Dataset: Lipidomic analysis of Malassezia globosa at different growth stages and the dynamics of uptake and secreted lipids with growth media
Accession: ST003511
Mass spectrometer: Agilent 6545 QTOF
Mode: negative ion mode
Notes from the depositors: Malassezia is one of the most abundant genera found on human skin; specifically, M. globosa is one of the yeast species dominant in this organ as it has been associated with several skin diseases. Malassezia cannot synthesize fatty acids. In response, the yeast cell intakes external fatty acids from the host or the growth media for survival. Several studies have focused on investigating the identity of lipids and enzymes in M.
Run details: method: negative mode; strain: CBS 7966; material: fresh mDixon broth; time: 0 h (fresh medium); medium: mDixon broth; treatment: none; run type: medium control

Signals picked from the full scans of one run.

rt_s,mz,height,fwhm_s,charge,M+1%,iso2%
453,735.560,1.6e3,3,1,57,-
453,467.269,1.5e3,5,-,-,-
453,481.283,1.4e3,3,-,-,-
453,323.169,1.3e3,3,-,-,-
453,368.252,1.3e3,3,-,-,-
453,370.298,1.3e3,5,-,-,-
453,217.035,1.3e3,5,-,-,-
453,417.225,1.3e3,4,-,-,-
453,509.255,1.2e3,4,-,-,-
453,497.332,1.2e3,4,-,-,-
453,365.239,1.1e3,4,-,-,-
453,352.255,1.1e3,2,-,-,-
453,591.464,1.1e3,6,-,-,-
453,498.319,1.1e3,3,-,-,-
453,499.327,1.1e3,3,-,-,-
453,112.006,1.1e3,2,-,-,-
453,279.316,1.1e3,3,-,-,-
453,526.286,1.0e3,3,-,-,-
453,499.272,1.0e3,3,-,-,-
453,456.282,3.3e3,2,-,-,-
453,457.299,2.6e3,7,-,-,-
453,449.311,2.4e3,5,-,-,-
453,669.581,2.0e3,5,1,55,-
453,471.383,2.0e3,3,-,-,-
453,218.031,1.9e3,6,-,-,-
453,469.286,1.9e3,4,-,-,-
453,410.283,1.8e3,5,-,-,-
453,610.512,1.5e3,3,-,-,-
453,453.292,1.5e3,5,-,-,-
453,691.519,1.4e3,3,-,-,-
453,473.283,1.4e3,6,-,-,-
453,723.597,1.3e3,4,1,64,-
453,174.024,1.2e3,4,-,-,-
453,681.521,1.1e3,4,-,-,-
453,411.208,1.1e3,5,-,-,-
453,297.244,1.0e3,7,-,-,-
454,158.976,1.0e3,5,-,-,-
454,381.175,2.9e3,4,-,-,-
454,499.310,1.6e3,5,-,-,-
454,423.349,1.1e3,3,-,-,-
454,726.646,1.1e3,4,-,-,-
454,416.321,1.2e3,4,-,-,-
454,487.325,1.1e3,4,-,-,-
455,700.519,2.1e3,3,1,50,-
455,109.041,1.4e3,12,-,-,-
455,313.218,1.2e3,7,-,-,-
456,239.060,3.2e3,3,-,-,-
456,417.323,2.7e3,4,1,28,-
456,116.025,1.3e3,2,-,-,-
456,331.266,1.1e3,7,-,-,-
456,223.028,3.1e3,3,-,-,-
456,297.048,1.2e3,3,-,-,-
456,149.010,1.1e3,2,-,-,-
456,416.327,1.1e3,3,-,-,-
457,635.152,1.1e3,4,-,-,-
458,201.023,1.3e3,5,-,-,-
458,263.034,1.1e3,3,-,-,-
459,136.863,1.1e3,5,-,-,-
459,486.314,2.0e3,5,-,-,-
459,488.313,1.8e3,6,-,-,-
459,129.021,1.7e3,5,-,-,-
459,175.021,1.4e3,3,-,-,-
459,186.007,1.8e3,2,-,-,-
459,182.988,1.7e3,4,-,-,-
459,249.021,1.4e3,4,-,-,-
459,248.024,1.3e3,4,-,-,-
460,203.017,3.0e3,5,-,-,-
460,130.000,2.0e3,5,-,-,-
460,248.026,1.3e3,4,-,-,-
460,247.024,1.2e3,4,-,-,-
460,246.027,1.2e3,6,-,-,-
460,174.007,1.9e3,4,-,-,-
461,149.005,1.1e3,8,-,-,-
462,441.267,3.1e3,5,-,-,-
462,417.324,2.6e3,6,1,38,-
463,313.079,3.3e3,5,-,-,-
463,293.178,2.4e3,6,-,-,-
463,165.041,2.4e3,5,-,-,-
463,239.060,2.3e3,5,-,-,-
463,451.326,1.8e3,5,-,-,-
463,484.277,1.8e3,7,-,-,-
463,314.080,1.2e3,3,-,-,-
463,282.271,1.1e3,5,-,-,-
463,416.327,1.1e3,2,-,-,-
463,423.295,1.0e3,4,-,-,-
463,440.270,2.6e3,5,-,-,-
463,383.318,1.2e3,5,-,-,-
463,437.311,1.1e3,4,-,-,-
463,563.506,1.4e3,3,1,35,-
464,396.350,3.0e3,4,-,-,-
464,223.029,2.0e3,5,-,-,-
465,789.620,1.0e3,10,-,-,-
466,762.602,1.5e3,8,-,-,-
466,429.268,1.4e3,4,1,39,-
466,596.103,1.0e3,2,1,58,-
466,473.274,1.0e3,4,-,-,-
467,595.103,1.4e3,3,-,-,-
467,747.619,1.3e3,10,-,-,-
468,813.602,1.1e3,7,-,-,-
468,218.928,1.1e3,7,-,-,-
469,499.310,1.2e3,3,-,-,-
469,147.009,1.9e3,9,-,-,-
470,765.570,1.4e3,4,1,57,-
470,132.868,2.9e3,55,-,-,-
472,515.323,2.6e3,54,-,-,-
472,725.644,1.4e3,23,-,-,-
473,112.007,1.1e3,3,-,-,-
474,123.902,1.8e3,17,-,-,-
474,104.997,1.3e3,5,-,-,-
474,173.011,1.1e3,7,-,-,-
476,232.013,2.2e3,4,-,-,-
476,173.028,1.0e3,3,-,-,-
476,175.021,1.6e3,6,-,-,-
476,206.013,1.0e3,3,-,-,-
478,417.323,1.3e3,2,-,-,-
479,445.086,1.5e3,2,1,30,-
479,472.277,1.1e3,3,-,-,-
479,429.267,2.2e3,3,1,26,-
479,119.025,1.2e3,11,-,-,-
480,456.263,1.3e3,2,-,-,-
480,457.262,1.1e3,4,1,36,-
481,489.318,1.1e3,5,-,-,-
481,531.319,1.1e3,6,1,46,-
482,107.025,1.2e3,4,-,-,-
482,125.900,1.5e3,7,-,-,-
482,516.323,1.0e3,3,-,-,-
483,161.006,1.1e3,3,-,-,-
484,172.831,1.7e3,8,-,-,-
484,191.016,1.6e3,3,-,-,-
484,175.021,1.6e3,4,-,-,-
484,187.003,2.3e3,28,-,-,-
485,128.002,1.1e3,1,-,-,-
486,230.014,1.0e3,3,-,-,-
486,248.024,1.8e3,10,-,-,-
487,177.001,1.1e3,3,-,-,-
487,129.021,2.2e3,4,-,-,-
487,955.971,1.6e3,19,-,-,-
487,738.167,1.2e3,3,-,-,-
487,737.166,1.5e3,4,1,48,-
488,143.901,1.4e3,14,-,-,-
488,736.168,1.0e3,3,-,-,-
488,709.152,2.6e3,4,1,72,51
488,708.155,1.5e3,4,-,-,-
490,206.016,1.0e3,8,-,-,-
491,295.265,2.4e3,5,1,32,-
493,177.016,1.2e3,2,-,-,-
493,982.990,2.9e3,39,-,-,-
493,174.827,1.2e3,5,-,-,-
494,170.833,2.1e3,4,-,-,-
494,249.021,2.0e3,20,-,-,-
495,219.028,1.4e3,4,-,-,-
495,234.026,1.4e3,4,-,-,-
495,190.019,1.6e3,2,-,-,-
497,146.012,1.7e3,4,-,-,-
497,191.016,1.6e3,3,-,-,-
498,514.326,1.9e3,23,-,-,-
498,235.024,1.2e3,12,-,-,-
498,161.004,1.1e3,3,-,-,-
498,233.009,2.5e3,11,-,-,-
498,103.002,1.4e3,3,-,-,-
500,220.028,1.2e3,6,-,-,-
500,156.014,1.1e3,11,-,-,-
500,207.011,1.1e3,5,-,-,-
501,425.365,1.1e3,4,-,-,-
501,174.024,1.5e3,7,-,-,-
501,186.007,1.6e3,7,-,-,-
502,708.523,2.0e3,4,1,45,-
503,176.021,1.1e3,3,-,-,-
503,201.023,2.2e3,18,-,-,-
503,232.013,1.9e3,19,-,-,-
504,168.836,1.4e3,2,-,-,-
504,191.016,2.0e3,1,-,-,-
504,207.011,1.6e3,4,-,-,-
504,233.029,1.0e3,2,-,-,-
504,132.014,1.4e3,4,-,-,-
505,128.999,1.1e3,3,-,-,-
506,113.003,1.5e3,7,-,-,-
507,112.007,1.1e3,6,-,-,-
508,136.862,1.5e3,2,-,-,-
508,173.010,1.1e3,3,-,-,-
509,174.007,2.6e3,11,-,-,-
509,235.023,1.0e3,6,-,-,-
511,246.027,1.5e3,17,-,-,-
512,231.012,1.1e3,9,-,-,-
512,516.324,1.1e3,12,-,-,-
513,130.000,3.2e3,18,-,-,-
513,143.901,1.4e3,4,-,-,-
514,159.022,1.3e3,7,-,-,-
515,218.928,1.3e3,4,-,-,-
515,247.025,1.4e3,4,-,-,-
515,230.014,1.1e3,3,-,-,-
517,206.015,1.2e3,4,-,-,-
517,107.025,1.2e3,8,-,-,-
517,104.021,1.0e3,5,-,-,-
519,149.010,2.1e3,5,-,-,-
520,166.042,1.4e3,5,-,-,-
520,297.048,1.4e3,5,-,-,-
520,755.176,1.2e3,6,1,50,-
520,417.323,3.0e3,7,1,43,-
520,223.029,3.0e3,6,-,-,-
